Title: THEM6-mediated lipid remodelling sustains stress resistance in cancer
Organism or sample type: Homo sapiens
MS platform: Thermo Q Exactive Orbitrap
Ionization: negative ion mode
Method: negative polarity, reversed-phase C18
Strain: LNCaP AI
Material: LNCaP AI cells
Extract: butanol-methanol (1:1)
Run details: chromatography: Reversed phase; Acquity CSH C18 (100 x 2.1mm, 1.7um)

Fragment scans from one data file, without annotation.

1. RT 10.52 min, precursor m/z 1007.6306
78.9586	39
96.9696	100
153.8031	5
169.0950	5
177.8379	5
211.9318	5
223.0477	4
421.2801	5
687.0516	6
757.2514	6
909.6462	11

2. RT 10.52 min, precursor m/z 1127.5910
78.9587	23
94.9529	9
96.9696	21
198.9174	77
216.9280	100
235.9778	10
245.0976	10
315.7356	12
670.4314	12
851.6130	11
1119.6133	12

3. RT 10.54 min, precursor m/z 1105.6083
78.9589	17
90.9070	9
96.9694	100
127.8507	10
132.8504	9
579.4553	12
774.9937	11
797.6632	15
888.8353	12
909.6499	44
948.0546	11

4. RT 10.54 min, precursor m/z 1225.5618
96.9697	31
150.9375	13
179.2115	13
198.9181	71
216.9286	100
264.2371	14
420.0367	15
421.3133	14
563.0753	16
643.1821	15
946.3115	17
1022.6083	19

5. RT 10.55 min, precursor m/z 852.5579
92.1080	5
307.2646	100
371.1941	7
464.3132	9
500.7304	7
754.5793	12

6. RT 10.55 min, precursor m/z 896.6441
78.9588	24
92.9749	14
96.9697	19
152.9960	80
209.8921	16
228.7842	15
300.3452	14
307.2677	18
365.3412	100
446.0327	15
501.3363	25
618.3818	16
647.2831	15
809.6058	51

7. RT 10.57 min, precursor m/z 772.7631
96.9695	8
194.9463	9
283.2641	50
295.8597	7
309.2806	100
404.3588	7
424.7979	24
442.8058	36
460.8168	31
478.8254	11
521.7626	7
540.7782	7
576.8079	9
651.7492	8

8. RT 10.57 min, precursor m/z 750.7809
96.9695	17
194.9465	14
216.9272	13
236.2685	9
318.8766	12
378.0362	9
397.4830	9
402.8170	13
420.8249	61
438.8349	41
456.8461	100
543.9065	9
544.2960	9
593.1537	9

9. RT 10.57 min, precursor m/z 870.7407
78.9586	61
96.9694	16
152.9961	74
281.2484	40
283.2639	27
309.2800	100
333.2787	49
339.3263	68
365.3422	91
367.3571	42
460.8186	13
475.3213	14
772.5909	27
783.5934	67

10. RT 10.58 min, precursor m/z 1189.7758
152.9958	100
171.0065	6
279.2331	43
281.2488	44
415.2260	11
417.2400	8
433.2360	8
435.2523	33
571.2460	2
697.4848	22
1189.7720	36

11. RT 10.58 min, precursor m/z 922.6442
64.0211	5
67.0117	5
78.9587	35
96.9696	100
131.0603	4
315.9635	5
465.1227	5
491.1760	5
915.8373	7

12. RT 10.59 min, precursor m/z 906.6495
78.9588	34
96.9696	100

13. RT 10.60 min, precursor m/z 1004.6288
78.9586	34
95.0890	7
96.9696	100
114.0071	7
155.9413	9
176.9360	30
194.9461	29
228.9642	8
247.1941	8
540.5507	8
562.8679	9
592.0437	7
629.9011	8
711.7241	9

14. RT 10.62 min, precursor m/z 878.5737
78.9588	2
333.2803	100
334.2832	4
464.3157	10
780.5945	24

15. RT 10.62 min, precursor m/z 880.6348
78.9588	29
96.9697	100
333.2809	8
334.2833	8
335.2832	3
782.5990	3

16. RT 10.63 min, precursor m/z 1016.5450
78.9590	15
81.0612	7
96.9699	13
281.2488	100
337.3104	20
386.7408	10
401.4669	8
498.2859	10
504.5858	10
798.6028	36
918.5665	19

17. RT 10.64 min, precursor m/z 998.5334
78.9588	4
96.9696	6
198.9181	7
245.1015	3
333.2801	100
464.3134	13
512.5744	3
780.5930	36
900.5630	21

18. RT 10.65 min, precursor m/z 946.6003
303.2332	100
365.3432	53
456.8476	12
517.1198	6
848.6186	43

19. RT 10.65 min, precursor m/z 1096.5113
78.9589	10
90.9992	7
96.9696	34
115.1546	6
149.8225	6
198.9186	14
216.9273	47
291.9559	6
333.2805	100
464.3116	8
744.7227	8
780.5935	50
900.5514	57
1003.7150	8

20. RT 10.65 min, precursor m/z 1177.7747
110.8524	8
152.9961	100
164.0699	6
267.2343	16
281.2484	28
390.7072	8
435.2536	15
475.2892	8
539.2674	7
781.4719	9
1177.7794	45

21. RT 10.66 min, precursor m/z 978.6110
78.9586	27
96.9697	100
97.0648	4
100.9313	4
112.9851	4
113.9893	5
172.0984	4
176.9361	24
194.9471	23
322.9008	4
524.0718	6
627.3264	5
863.7426	6

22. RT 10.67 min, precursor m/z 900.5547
96.9698	6
108.0683	4
220.0812	4
333.2801	100
401.2619	5
445.8171	5
464.3192	6
705.3517	4
713.5538	5
780.5927	20

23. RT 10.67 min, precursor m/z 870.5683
78.9586	15
96.9696	4
140.0117	4
152.9958	25
279.2331	9
281.2489	100
309.2803	22
311.2962	33
339.3267	9
365.3411	11
367.3583	33
503.3519	12
772.5958	29
783.5911	18

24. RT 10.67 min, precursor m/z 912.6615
78.9589	31
96.9697	100
126.8324	2
177.1131	2
279.2350	3
540.1703	3
591.1954	3

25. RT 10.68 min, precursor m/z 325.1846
51.0522	1
55.9551	1
183.0118	2
325.1847	100

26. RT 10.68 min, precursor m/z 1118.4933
96.9694	19
168.8898	15
240.2766	15
333.2797	100
337.3623	16
526.3750	15
586.4515	16
780.5944	21
1002.4847	18

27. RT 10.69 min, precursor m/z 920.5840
96.9699	8
127.8827	5
244.0243	6
303.2335	100
339.3278	41
513.5796	6
536.3699	7
822.6107	31

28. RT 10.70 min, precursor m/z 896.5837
78.9588	3
96.9696	2
140.0118	3
152.9952	3
281.2490	100
282.2533	3
309.2795	4
337.3119	34
365.3423	2
467.9247	2
775.1230	2
798.6028	29
809.6121	2
813.5906	2

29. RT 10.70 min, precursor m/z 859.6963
78.9589	55
168.0435	71
238.0550	14
480.0555	17
593.9905	14
599.1620	15
791.8223	16
800.6755	100

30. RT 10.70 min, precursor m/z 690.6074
50.0203	39
96.9696	100
104.9551	48
113.8499	48
167.0655	51
170.0501	51
194.9458	69
240.1516	53
242.1099	50
328.2472	50

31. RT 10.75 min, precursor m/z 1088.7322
78.9588	50
96.9696	100
198.7993	3
269.3103	3
684.7945	4

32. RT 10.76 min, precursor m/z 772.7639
72.9191	15
96.9695	20
105.8954	13
145.9233	13
281.2481	50
309.2797	23
311.2964	15
424.7953	17
442.8084	100
460.8156	81
478.8279	61
522.7739	17
558.7941	20
576.8078	19

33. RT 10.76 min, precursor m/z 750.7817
96.9697	45
128.1451	7
175.8457	8
176.9367	9
194.9465	12
216.9287	36
318.8775	15
336.8876	15
391.7188	9
402.8114	31
420.8257	66
438.8345	41
456.8459	100
661.7373	10

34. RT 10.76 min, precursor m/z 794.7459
78.9094	55
96.9699	60
166.9485	54
169.1190	54
197.2159	54
198.0276	49
198.9915	59
204.8858	67
244.0521	65
526.7461	69
540.7982	71
544.7571	100
592.3040	59

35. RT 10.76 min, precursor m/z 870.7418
78.9586	29
152.9960	68
279.2330	37
339.3276	14
365.3405	10
367.3584	100
424.7961	9
442.8106	16
460.8233	11
478.8303	11
503.3499	40
536.7091	9
576.8030	12
783.5914	40

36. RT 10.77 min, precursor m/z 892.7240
96.9695	61
361.9994	51
536.7126	44
536.8083	54
544.7526	100
562.7623	70
580.7822	83
598.7820	100
799.4833	70

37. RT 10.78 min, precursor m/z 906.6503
78.9588	32
87.9452	4
88.0204	3
96.9696	100
347.0694	4
576.0941	4
652.8846	4

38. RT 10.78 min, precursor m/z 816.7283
92.0963	84
96.9695	100
150.8817	86
249.2331	95
381.8647	95
546.6827	98

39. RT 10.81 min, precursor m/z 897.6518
75.0457	6
78.9587	35
96.9696	100
194.9466	10
219.1645	5
340.3329	6
368.2780	6
553.2762	6
619.1396	6
715.9084	7

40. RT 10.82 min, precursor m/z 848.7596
169.0131	16
176.9353	24
194.9465	66
348.3600	19
438.8341	25
456.8473	100
539.5223	20
542.2114	18
560.7001	18

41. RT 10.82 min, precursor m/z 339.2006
50.9583	2
91.0060	3
96.9701	4
122.8632	3
218.9341	3
219.0451	3
248.7343	3
339.1999	100

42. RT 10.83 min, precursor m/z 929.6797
65.9767	6
78.9587	39
87.1192	8
96.9696	100
229.1283	7
282.7610	7
555.6917	9
758.4266	8
817.6815	8

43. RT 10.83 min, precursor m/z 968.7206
78.9580	23
96.9697	100
150.0306	26
194.9470	34
209.1870	22
220.2521	21
460.8173	38
478.8279	31
558.7889	30
576.8041	96
925.7690	26

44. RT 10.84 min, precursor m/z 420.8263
80.9650	100
98.0272	16
112.9394	16
122.1394	16
150.0683	20

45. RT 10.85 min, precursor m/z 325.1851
94.0864	1
136.0835	1
146.1367	1
183.0121	2
215.8981	1
216.0101	1
216.9179	1
325.1846	100

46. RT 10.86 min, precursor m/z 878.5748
78.9587	6
96.9693	6
168.0433	17
210.8949	5
219.0466	5
305.2486	100
333.2789	7
479.1463	6
492.3492	7
539.1580	5
667.3776	5
674.3893	6
780.5885	38
818.6862	17

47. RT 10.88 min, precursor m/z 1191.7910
96.9693	6
152.9958	100
202.8629	5
273.1989	4
281.2197	6
281.2487	70
417.2390	8
435.2534	22
519.2139	5
699.4981	9
841.7827	5
1062.2758	4
1147.7013	4
1191.7786	23

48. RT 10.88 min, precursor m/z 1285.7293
152.9958	39
176.9357	4
255.2341	16
281.2486	21
391.2242	7
527.9958	4
542.3261	4
593.2266	15
831.4631	25
867.2816	5
923.5001	5
1187.7563	100

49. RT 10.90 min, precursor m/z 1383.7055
152.9957	30
158.9627	5
194.9460	6
216.1651	5
255.2336	5
391.2270	7
419.8216	6
571.0889	7
593.2272	6
673.4033	6
831.4542	8
923.4991	5
1187.7546	100
1299.1970	5

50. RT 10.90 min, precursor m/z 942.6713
78.9587	32
82.9716	5
96.9696	100
705.4385	5

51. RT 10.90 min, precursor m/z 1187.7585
96.9696	14
118.8930	12
152.9956	87
194.9473	12
255.2327	24
281.2468	33
308.9058	12
391.2246	14
538.0176	16
542.1453	11
593.2268	22
761.6804	11
1112.8390	14
1187.7576	100

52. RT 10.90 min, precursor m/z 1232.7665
96.9696	100
221.8865	6
349.2084	6
349.8669	7
369.8539	7
408.2180	7
449.3012	7
1232.7744	10

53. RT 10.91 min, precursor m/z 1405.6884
152.9960	31
194.0697	6
194.9465	8
255.2331	8
281.2479	9
593.2272	9
642.3484	6
831.4604	12
962.8766	6
1127.7255	7
1128.4773	7
1187.7567	100
1289.6863	22
1307.6964	29

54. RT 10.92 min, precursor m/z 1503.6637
105.5337	19
148.3980	21
152.9960	76
216.9269	21
329.8708	17
340.9710	19
397.7404	18
606.2208	20
637.2988	19
831.4541	29
1048.3876	20
1187.7523	100
1289.7084	35
1307.7128	99

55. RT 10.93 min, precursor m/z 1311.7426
108.9895	4
152.9957	37
184.8015	5
281.2480	34
281.9044	6
417.2435	8
857.4785	19
867.1982	6
1213.7704	100

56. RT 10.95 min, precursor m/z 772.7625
69.9236	10
96.9695	15
216.9288	12
278.1408	12
424.7961	49
442.8069	100
460.8172	72
478.8289	69
522.7692	15
540.7808	12
576.8082	16

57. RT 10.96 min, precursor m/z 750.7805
93.0398	9
95.9242	8
96.9696	19
176.9369	13
194.9466	42
216.9287	16
276.1607	10
318.8767	21
336.8878	21
420.8237	71
438.8353	62
456.8481	100
541.8875	13

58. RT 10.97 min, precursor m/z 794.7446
91.1031	55
96.9700	54
197.8526	56
346.6777	69
382.7155	60
464.7943	82
510.2912	64
519.6220	85
526.7452	100
544.7564	98
562.7622	66
580.7757	95

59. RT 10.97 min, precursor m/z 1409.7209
152.9961	14
217.1647	7
222.9930	8
281.2485	29
324.1853	8
409.0531	6
431.3332	7
593.2206	7
663.3588	7
857.4728	15
1213.7719	100

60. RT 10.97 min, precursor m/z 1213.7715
86.9416	13
115.0701	13
132.0161	14
141.0318	15
152.9957	60
169.0777	14
235.2157	16
281.2483	33
329.8312	15
506.5319	15
537.8104	15
1213.7747	100

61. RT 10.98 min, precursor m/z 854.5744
96.9699	5
142.9778	4
197.0804	4
213.1254	4
273.3148	4
281.2471	4
309.2796	100
337.3102	6
356.9438	3
464.3147	4
535.9156	4
756.5945	21

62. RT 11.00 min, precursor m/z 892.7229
111.8407	55
319.9679	57
395.8631	66
580.7742	100

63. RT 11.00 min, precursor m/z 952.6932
69.9772	5
78.9587	35
79.0417	5
92.0592	4
96.9696	100
98.9005	4
131.1026	4
135.0920	5
309.2811	5
342.7839	4
462.1429	5
758.9374	5

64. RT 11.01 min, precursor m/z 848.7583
73.0392	26
78.8828	23
328.0321	33
420.8283	31
425.8554	28
456.8456	100
628.7790	30
683.6402	38

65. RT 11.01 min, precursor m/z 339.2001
58.8875	2
200.9220	2
218.9325	3
281.9544	2
339.2001	100

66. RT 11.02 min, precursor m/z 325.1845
183.0124	3
325.1845	100

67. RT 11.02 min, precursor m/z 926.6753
78.9588	32
96.9696	100

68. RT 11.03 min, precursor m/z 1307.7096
96.9696	14
144.0580	10
152.9956	39
182.1587	12
255.2340	21
281.2490	38
301.3162	11
524.6372	11
593.2295	21
733.4261	12
750.1237	12
961.9818	11
1187.7609	100
1288.8303	12

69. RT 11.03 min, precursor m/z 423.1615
263.1968	4
325.1494	5
325.1849	100
325.9651	15
362.1421	3
375.0699	4

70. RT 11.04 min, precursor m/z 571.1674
78.9586	4
120.9398	3
131.1568	3
152.9956	4
300.8680	5
318.8768	5
418.7815	5
436.7895	5
473.1891	100
474.1914	5

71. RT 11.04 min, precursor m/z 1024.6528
78.9586	27
96.9695	100
138.1715	4
176.9363	5
194.9467	6
229.0631	4
267.9769	4
314.2867	4
938.3323	4

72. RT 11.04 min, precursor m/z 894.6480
78.9587	29
96.9696	100
178.1037	3
254.2774	3
271.7749	3
333.0864	4
359.1828	4
769.1844	4

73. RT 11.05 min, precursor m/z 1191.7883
96.9696	3
152.9959	100
171.0063	3
281.2488	87
417.2414	19
435.2520	37
491.2785	3
571.2470	2
699.4986	19
835.4871	2
1191.7893	35

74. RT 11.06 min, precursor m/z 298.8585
121.0315	73
215.2307	100
277.3034	82

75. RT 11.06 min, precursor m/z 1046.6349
78.9587	37
96.9695	100
171.8261	17
198.9183	94
201.0847	17
216.9283	82
271.8045	19
276.1082	19
384.1832	17
429.3345	18
613.9244	21
675.5612	21

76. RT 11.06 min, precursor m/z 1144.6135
96.9695	52
135.8536	13
198.9179	65
216.9281	100
232.2787	14
249.0590	13
291.3321	13
447.0300	14
889.6917	17

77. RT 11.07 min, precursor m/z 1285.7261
152.9959	24
217.1325	3
255.2334	13
271.8798	2
281.2486	29
391.0691	3
391.2261	6
417.2400	4
593.2246	14
747.5222	5
831.4525	5
1117.7700	3
1187.4839	3
1187.7566	100

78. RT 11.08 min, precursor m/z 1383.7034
99.0686	7
176.9373	7
252.8633	6
255.2354	7
281.2502	21
472.3510	7
533.7393	7
542.9087	7
856.4957	7
1187.7522	100
1351.4939	8

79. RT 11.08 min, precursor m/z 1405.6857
152.9960	14
224.0780	11
224.1007	11
281.2460	12
831.4627	17
1163.8134	13
1187.7516	100

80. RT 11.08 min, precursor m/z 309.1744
77.8759	3
96.9599	11
107.9587	4
275.2977	3
309.1753	100

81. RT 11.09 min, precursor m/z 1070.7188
78.9587	52
96.9696	100
105.9886	4
196.8125	3
277.9720	3
297.6872	3
371.2212	4
445.8539	3
820.1450	3
962.2155	4

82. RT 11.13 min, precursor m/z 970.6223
69.9989	8
78.9585	16
96.9701	9
152.9957	38
214.9926	9
281.2484	38
366.9241	10
367.3589	100
503.3505	19
754.2999	11
785.6071	55
872.6429	13

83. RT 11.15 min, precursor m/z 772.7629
72.9651	15
96.9693	60
231.9810	15
242.0357	17
424.7987	33
442.8046	83
460.8160	100
478.8276	99
746.9525	22

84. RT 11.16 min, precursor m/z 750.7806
96.9698	32
166.0104	7
176.9355	13
194.9467	17
199.0783	7
208.2210	8
216.9293	30
318.8776	29
402.8163	14
412.1310	8
420.8231	57
438.8373	17
456.8459	100
560.2465	9

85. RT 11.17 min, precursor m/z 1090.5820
152.9956	75
176.8033	14
281.2496	16
316.0112	14
367.3577	85
503.3495	34
521.3699	18
872.6349	31
894.6217	100
959.5629	16

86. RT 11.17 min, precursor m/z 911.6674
78.9588	31
96.9696	100
168.0431	6
799.6718	9
911.6608	3

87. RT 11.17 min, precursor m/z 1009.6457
78.9587	36
96.9696	100
194.9460	3
228.9022	2
345.3103	2
744.9375	2
799.6693	19
911.6655	15
912.9547	3

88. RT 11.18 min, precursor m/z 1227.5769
96.9694	43
124.0461	4
151.0215	5
198.9177	75
216.9285	100
307.3466	5
314.9068	5
392.9819	5
436.2035	5
870.0154	5

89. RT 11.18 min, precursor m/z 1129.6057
78.9282	4
78.9587	35
81.9835	4
96.9696	69
133.8977	4
198.9181	96
216.9288	100
555.1395	5
739.8917	5
978.6747	5

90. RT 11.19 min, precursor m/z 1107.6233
78.9588	48
96.9696	100
176.9364	6
194.9465	14
516.5366	4
613.2702	4
795.6006	4
799.6772	24
836.8365	3
911.6650	70
1044.9236	3

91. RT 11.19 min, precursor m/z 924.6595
78.9587	33
96.9696	100
830.2011	2
